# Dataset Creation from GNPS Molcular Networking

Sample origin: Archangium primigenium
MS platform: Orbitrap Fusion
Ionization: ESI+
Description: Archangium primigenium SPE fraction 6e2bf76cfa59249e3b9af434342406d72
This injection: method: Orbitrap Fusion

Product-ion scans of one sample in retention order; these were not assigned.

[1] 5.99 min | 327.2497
idx          mz           Abund [%]
1            327.250      100.0
2            98.984       2.0
3            90.976       1.5
4            59.049       1.4
5            87.044       1.0
6            89.059       0.9
7            196.961      0.9
8            304.924      0.7
9            202.092      0.6
10           232.928      0.6

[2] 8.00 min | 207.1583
idx          mz           Abund [%]
1            57.070       100.0
2            59.049       92.9
3            151.111      90.8
4            95.085       87.9
5            133.101      86.9
6            73.065       80.4
7            193.122      78.3
8            109.101      77.7
9            153.127      73.3
10           89.059       73.3
